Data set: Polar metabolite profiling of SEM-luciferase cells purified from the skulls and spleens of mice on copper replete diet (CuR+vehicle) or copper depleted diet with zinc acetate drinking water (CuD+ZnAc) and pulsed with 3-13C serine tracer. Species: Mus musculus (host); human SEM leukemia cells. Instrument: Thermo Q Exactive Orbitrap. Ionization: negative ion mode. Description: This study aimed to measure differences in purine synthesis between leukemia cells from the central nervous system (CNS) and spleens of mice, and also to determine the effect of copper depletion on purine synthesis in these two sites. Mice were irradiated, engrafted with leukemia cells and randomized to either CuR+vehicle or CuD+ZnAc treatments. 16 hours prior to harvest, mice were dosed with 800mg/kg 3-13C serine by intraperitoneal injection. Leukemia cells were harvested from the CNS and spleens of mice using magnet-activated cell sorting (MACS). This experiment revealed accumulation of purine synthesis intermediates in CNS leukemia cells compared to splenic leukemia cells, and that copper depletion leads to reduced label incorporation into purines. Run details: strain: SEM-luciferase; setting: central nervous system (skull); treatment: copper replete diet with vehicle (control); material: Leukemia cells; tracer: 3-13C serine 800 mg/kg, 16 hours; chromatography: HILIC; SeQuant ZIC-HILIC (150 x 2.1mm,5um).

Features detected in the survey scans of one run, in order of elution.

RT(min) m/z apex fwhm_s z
8.09 596.087 1.9e6 7 -
8.09 114.056 1.5e6 23 -
8.11 393.050 1.6e6 11 -
8.11 581.103 1.4e6 6 -
8.13 259.985 1.4e6 16 -
8.13 831.135 1.3e6 6 -
8.15 550.070 4.7e6 13 -
8.15 79.957 4.5e6 9 -
8.15 126.012 4.0e6 11 -
8.15 374.038 3.8e6 8 -
8.15 121.041 1.1e6 11 -
8.17 175.002 4.1e6 7 -
8.17 751.083 3.2e6 5 -
8.17 675.088 2.5e6 7 -
8.19 425.056 4.0e6 13 -
8.19 125.005 2.3e6 14 -
8.23 458.084 2.1e6 21 -
8.26 86.001 4.0e6 10 -
8.26 91.717 2.2e6 31 -
8.28 174.998 4.5e6 13 -
8.28 218.068 2.7e6 9 -
8.28 375.004 2.3e6 30 -
8.28 353.994 2.0e6 16 -
8.30 570.999 2.6e6 27 -
8.30 128.007 2.6e6 31 -
8.32 131.035 3.0e6 24 -
8.36 174.985 4.3e6 26 -
8.36 175.343 1.9e6 14 -
8.36 501.218 1.7e6 15 -
8.38 393.014 1.5e6 11 -
8.42 86.001 3.3e6 13 -
8.42 88.012 2.0e6 14 -
8.45 73.030 2.4e6 24 -
8.47 195.052 4.0e6 13 -
8.47 117.008 2.9e6 16 -
8.49 324.095 3.2e6 9 -
8.49 83.014 3.0e6 23 -
8.49 389.015 1.8e6 9 -
8.51 454.158 4.6e6 15 -
8.51 140.983 2.1e6 15 -
8.53 157.015 4.7e6 29 -
8.53 454.047 3.1e6 10 -
8.53 254.992 2.9e6 6 -
8.53 131.047 2.5e6 13 -
8.57 630.081 3.9e6 10 -
8.59 661.113 1.9e6 11 -
8.61 171.500 3.6e6 15 -
8.61 835.105 2.4e6 6 -
8.61 333.025 1.9e6 9 -
8.61 144.003 1.5e6 7 -
8.63 278.061 1.6e6 19 -
8.65 893.227 3.5e6 9 -
8.65 690.175 2.9e6 16 -
8.65 659.071 2.2e6 9 -
8.65 573.033 2.2e6 10 -
8.65 139.004 1.9e6 10 -
8.66 688.134 4.3e6 11 -
8.66 322.079 4.1e6 11 -
8.66 309.020 3.6e6 14 -
8.66 321.048 2.9e6 11 -
8.66 320.063 1.7e6 11 -
8.66 128.030 1.3e6 9 -
8.68 323.063 3.1e6 35 -
8.68 166.008 3.1e6 15 -
8.68 257.092 2.8e6 10 -
8.68 152.060 2.6e6 13 -
8.68 157.022 2.4e6 13 -
8.68 835.186 2.2e6 9 1
8.70 717.194 4.4e6 11 1
8.70 146.054 3.4e6 11 -
8.70 512.098 3.0e6 11 -
8.70 305.053 2.9e6 19 -
8.70 145.998 2.8e6 9 -
8.70 307.075 2.4e6 15 -
8.70 146.036 1.3e6 6 -
8.70 146.057 1.2e6 9 -
8.72 688.216 4.6e6 8 1
8.72 344.061 4.0e6 14 -
8.72 397.000 3.0e6 15 -
8.72 659.154 2.6e6 7 -
8.72 496.120 1.8e6 8 -
8.72 871.199 1.1e6 6 -
8.72 397.966 1.1e6 34 -
8.72 297.884 9.2e5 13 -
8.72 361.049 8.8e5 15 -
8.72 136.994 8.5e5 13 -
8.72 287.102 8.4e5 7 -
8.72 205.160 8.1e5 34 -
8.72 262.019 5.6e5 8 -
8.74 315.082 3.9e6 8 -
8.74 397.117 2.5e6 11 -
8.74 409.100 2.5e6 11 -
8.74 659.235 1.9e6 7 -
8.74 283.265 1.8e6 21 -
8.74 175.056 1.7e6 8 -
8.74 242.081 1.6e6 19 -
8.74 280.037 1.5e6 8 -
8.74 154.014 1.2e6 14 -
8.74 672.154 1.2e6 7 -
8.74 201.022 1.1e6 22 -
8.74 174.992 1.1e6 8 -
8.74 129.033 1.1e6 16 -
8.74 226.997 1.0e6 23 -
8.74 146.068 9.0e5 8 -
8.74 108.043 8.1e5 9 -
8.76 159.030 4.0e6 22 -
8.76 218.036 3.5e6 16 -
8.76 78.959 2.7e6 13 -
8.76 168.029 2.4e6 14 -
8.76 535.028 2.4e6 25 1
8.76 225.065 2.0e6 14 -
8.76 154.063 1.9e6 32 -
8.76 152.012 1.7e6 16 -
8.76 334.077 1.7e6 25 -
8.76 514.139 1.5e6 10 -
8.76 229.959 1.3e6 17 -
8.76 461.076 1.3e6 23 -
8.76 216.016 9.8e5 17 -
8.76 307.990 9.5e5 15 -
8.78 573.149 2.6e6 10 1
8.78 161.010 1.6e6 10 -
8.78 220.033 1.3e6 10 -
8.78 140.036 1.1e6 37 -
8.80 122.986 2.4e6 11 -
8.80 185.970 2.1e6 15 -
8.80 385.127 1.7e6 10 -
8.80 213.018 1.1e6 10 -
8.80 245.031 9.4e5 26 -
8.80 132.035 9.4e5 11 -
8.80 169.016 6.3e5 9 -
8.80 154.028 6.3e5 9 -
8.82 401.017 3.8e6 11 -
8.82 315.097 1.9e6 10 -
8.82 228.065 1.6e6 13 -
8.82 350.074 9.9e5 8 -
8.82 350.977 9.5e5 27 -
8.82 351.095 8.9e5 10 -
8.82 504.128 8.1e5 15 -
8.82 256.237 7.7e5 34 -
8.82 98.025 5.7e5 54 -
8.82 156.031 5.1e5 13 -
8.84 118.051 2.1e6 29 -
8.84 295.886 1.6e6 14 -
8.84 130.051 1.5e6 15 -
8.84 426.939 1.0e6 19 -
8.84 259.978 8.1e5 37 -
8.84 116.072 7.6e5 7 -
8.86 426.957 3.6e6 25 -
8.86 80.965 3.4e6 27 -
8.86 491.130 2.5e6 10 -
8.86 267.073 1.8e6 19 -
8.86 98.967 1.6e6 81 -
8.86 718.116 1.3e6 11 -
8.86 273.093 1.1e6 21 -
8.86 863.162 1.1e6 14 -
8.86 869.193 9.7e5 6 -
8.86 349.186 7.8e5 7 -
8.86 259.047 6.1e5 7 -
8.87 272.055 3.8e6 14 -
8.87 357.156 2.7e6 13 -
8.87 153.990 2.4e6 8 -
8.87 114.020 1.9e6 9 -
8.87 197.978 1.6e6 14 -
8.87 308.063 1.5e6 9 -
8.87 835.139 1.2e6 15 -
8.87 261.062 1.2e6 21 -
8.87 343.093 1.0e6 14 -
8.87 689.130 9.8e5 17 -
8.87 833.097 8.9e5 14 -
8.87 462.069 7.4e5 7 -
8.87 118.999 6.5e5 17 -
8.87 533.188 6.2e5 9 -
8.87 353.055 6.1e5 8 -
8.87 95.962 5.9e5 15 -
8.87 124.005 4.3e5 9 -
8.89 137.041 3.3e6 14 -
8.89 330.046 1.2e6 8 -
8.89 240.052 6.7e5 30 -
8.89 253.003 4.7e5 6 -
8.91 862.160 2.4e6 14 -
8.91 114.056 1.8e6 169 -
8.91 142.051 1.2e6 23 -
8.91 174.961 1.2e6 11 -
8.91 278.999 1.1e6 7 -
8.91 306.050 8.7e5 15 -
8.91 157.062 7.1e5 24 -
8.91 154.050 6.3e5 16 -
8.91 214.084 6.2e5 14 -
8.91 507.047 5.2e5 6 -
8.93 687.130 4.0e6 15 -
8.93 525.038 3.7e6 17 1
8.93 339.201 2.4e6 173 -
8.93 412.066 1.3e6 15 -
8.93 154.015 1.1e6 9 -
8.93 154.006 9.0e5 14 -
8.93 355.090 8.8e5 15 -
8.93 153.067 7.9e5 15 -
8.93 205.529 7.3e5 8 -
8.93 335.064 6.6e5 15 -
8.93 97.041 5.8e5 9 -
8.93 100.004 5.1e5 19 -
8.95 628.074 3.3e6 16 1
8.95 197.057 3.0e6 14 1
8.95 226.084 2.5e6 16 -
8.95 286.051 2.1e6 14 -
8.95 197.978 1.8e6 50 -
8.95 198.986 1.5e6 24 -
8.95 508.056 1.1e6 15 -
8.95 125.995 8.9e5 19 -
8.95 342.001 7.6e5 11 -
8.95 270.074 7.2e5 15 -
8.95 254.079 6.5e5 18 -
8.95 405.069 5.9e5 6 -
8.95 116.036 5.4e5 25 -
8.95 143.047 4.9e5 14 -
8.97 260.072 1.7e6 16 -
8.97 342.558 1.2e6 11 2
8.97 175.044 1.1e6 11 -
8.97 154.994 1.1e6 17 -
8.97 453.090 1.1e6 14 -
8.97 848.065 8.4e5 7 -
8.97 205.036 8.3e5 11 -
8.97 804.117 7.6e5 9 -
8.97 83.025 5.6e5 7 -
8.97 76.017 5.6e5 11 -
8.99 304.044 2.2e6 16 -
8.99 197.980 1.8e6 19 -
8.99 135.946 1.7e6 188 -
8.99 858.141 1.4e6 13 -
8.99 203.050 1.2e6 16 -
8.99 227.962 1.2e6 22 -
8.99 108.004 9.6e5 14 -
8.99 166.055 6.9e5 24 -
8.99 125.766 6.6e5 14 -
8.99 697.056 5.5e5 11 -
8.99 109.041 3.8e5 19 -
9.01 252.022 2.3e6 16 -
9.01 179.047 1.4e6 11 -
9.01 326.189 1.3e6 50 -
9.01 160.008 1.3e6 13 -
9.01 197.996 1.2e6 17 -
9.01 105.997 9.0e5 14 -
9.01 145.051 7.2e5 42 -
9.01 121.041 6.9e5 41 -
9.01 153.946 6.5e5 17 -
9.01 345.025 6.4e5 11 -
9.03 857.066 1.9e6 13 1
9.03 346.104 8.6e5 9 -
9.03 169.062 6.1e5 16 -
9.03 229.987 5.5e5 18 -
9.03 107.992 5.4e5 9 -
9.03 472.064 5.2e5 10 -
9.03 75.010 4.7e5 8 -
9.05 507.063 1.7e6 14 -
9.05 125.002 1.0e6 16 -
9.05 296.022 1.0e6 11 -
9.05 861.062 9.9e5 7 -
9.05 178.993 6.8e5 17 -
9.05 526.087 4.6e5 6 -
9.05 859.145 4.4e5 7 -
9.06 446.035 2.0e6 11 1
9.06 527.010 9.2e5 11 -
9.06 192.989 8.3e5 11 -
9.06 333.020 6.1e5 67 -
9.06 260.024 6.0e5 13 -
9.06 166.015 5.8e5 22 -
9.06 558.066 4.5e5 9 -
9.08 177.993 4.2e6 11 2
9.08 78.959 3.2e6 11 -
9.08 354.074 2.6e6 13 -
9.08 229.013 2.0e6 14 -
9.08 334.127 1.8e6 11 -
9.08 525.013 1.3e6 8 -
9.08 566.982 1.3e6 10 -
9.08 297.154 1.2e6 52 -
9.08 611.148 1.1e6 10 -
9.08 369.022 1.0e6 10 -
9.08 546.101 8.4e5 6 -
9.08 536.065 6.8e5 14 -
9.08 221.083 6.7e5 16 -
9.08 318.061 6.1e5 13 -
9.08 392.053 5.1e5 23 -
9.08 319.032 4.8e5 9 -
9.08 276.988 4.7e5 26 -
9.10 80.965 3.4e6 10 -
9.10 393.050 2.5e6 29 -
9.10 530.106 1.5e6 21 -
9.10 852.071 1.3e6 13 -
9.10 162.041 6.6e5 11 -
9.10 171.067 6.2e5 10 -
9.10 303.004 5.3e5 10 -
9.10 331.049 4.8e5 18 -
9.10 193.008 4.7e5 40 -
9.10 529.008 4.3e5 7 -
9.10 195.052 3.3e5 10 -
9.10 149.046 3.1e5 9 -
9.12 598.039 2.6e6 11 -
9.12 381.046 2.0e6 19 -
9.12 173.999 1.1e6 15 -
9.12 531.068 9.6e5 10 -
9.12 144.031 6.3e5 39 -
9.12 116.983 5.9e5 39 -
9.12 245.063 5.2e5 10 -
9.12 129.033 4.2e5 9 -
9.14 218.031 1.8e6 41 -
9.14 520.016 1.5e6 9 -
9.14 127.999 1.2e6 31 -
9.14 659.118 1.1e6 11 -
9.14 249.062 1.0e6 19 -
9.14 112.041 5.3e5 31 -
9.14 128.039 5.1e5 24 -
9.14 248.079 5.1e5 16 -
9.14 231.957 4.6e5 15 -
9.14 784.028 3.9e5 5 -
9.16 930.090 1.9e6 14 1
9.16 305.053 1.1e6 38 -
9.16 96.009 9.5e5 52 -
9.16 85.005 6.1e5 29 -
9.16 189.041 5.3e5 16 -
9.16 126.020 4.3e5 47 -
9.16 991.170 3.9e5 9 -
9.16 125.025 3.9e5 21 -
9.16 311.063 3.7e5 7 -
9.16 524.081 3.1e5 11 -
9.18 663.136 1.2e6 13 1
9.18 259.023 1.1e6 16 -
9.18 599.042 7.5e5 8 -
9.18 785.126 6.9e5 10 -
9.18 219.052 5.8e5 15 -
9.18 670.169 5.4e5 10 -
9.18 86.025 5.2e5 18 -
9.18 259.047 4.9e5 18 -
9.18 173.046 4.9e5 19 -
9.18 143.108 4.7e5 6 -
9.18 236.078 3.6e5 13 -
9.20 609.089 1.7e6 22 -
9.20 495.044 1.4e6 11 -
9.20 212.508 1.1e6 14 -
9.20 764.092 9.4e5 11 -
9.20 634.157 7.0e5 13 -
9.20 229.987 6.4e5 8 -
9.20 827.096 6.1e5 9 -
9.20 780.032 5.6e5 11 -
9.20 125.047 4.8e5 14 -
9.20 533.107 4.1e5 6 -
9.22 775.038 2.2e6 11 -
9.22 448.006 2.0e6 16 -
9.22 259.985 1.4e6 41 -
9.22 280.024 1.0e6 13 -
9.22 602.057 7.9e5 11 -
9.22 513.090 6.8e5 19 -
9.22 426.048 6.3e5 11 -
9.22 284.269 4.6e5 36 -
9.22 525.076 4.5e5 11 -
9.22 875.040 4.4e5 9 -
9.22 506.096 3.5e5 13 -
9.22 551.038 3.5e5 10 -
9.22 106.508 2.7e5 13 -
9.24 499.062 2.7e6 14 1
9.24 186.953 1.4e6 16 -
9.24 529.085 9.7e5 17 -
9.24 158.926 6.1e5 16 -
9.24 290.006 3.5e5 8 -
9.26 155.000 3.7e6 13 -
9.26 750.065 3.3e6 9 1
9.26 679.133 2.3e6 13 -
9.26 914.137 2.0e6 10 1
9.26 523.078 1.5e6 14 -
9.26 774.040 1.1e6 9 -
9.26 336.329 9.4e5 54 -
9.26 350.997 8.0e5 10 -
9.26 640.035 7.3e5 16 -
9.26 136.054 4.2e5 16 -
9.26 547.123 4.1e5 14 -
9.26 637.062 3.8e5 13 -
9.26 671.042 3.5e5 6 -
9.26 661.096 3.3e5 10 -
9.26 144.002 3.1e5 11 -
9.26 269.213 2.9e5 29 -
9.28 349.000 3.9e6 13 -
9.28 533.068 2.8e6 11 1
9.28 173.996 2.4e6 10 -
9.28 265.057 1.7e6 19 -
9.28 697.143 1.2e6 14 -
9.28 275.042 1.0e6 37 -
9.28 147.024 9.0e5 10 -
9.28 776.039 8.4e5 11 -
9.28 647.069 7.9e5 10 -
9.28 135.045 6.6e5 41 -
9.28 672.041 5.8e5 8 -
9.28 302.006 5.4e5 9 -
9.28 811.142 5.0e5 9 -
9.28 610.095 4.8e5 13 -
9.28 345.012 4.6e5 14 -
9.28 337.044 3.6e5 17 -
9.29 80.965 3.6e6 29 -
9.29 135.051 1.3e6 29 -
9.29 346.048 8.3e5 15 -
9.29 391.090 4.6e5 21 -
9.29 258.017 4.2e5 8 -
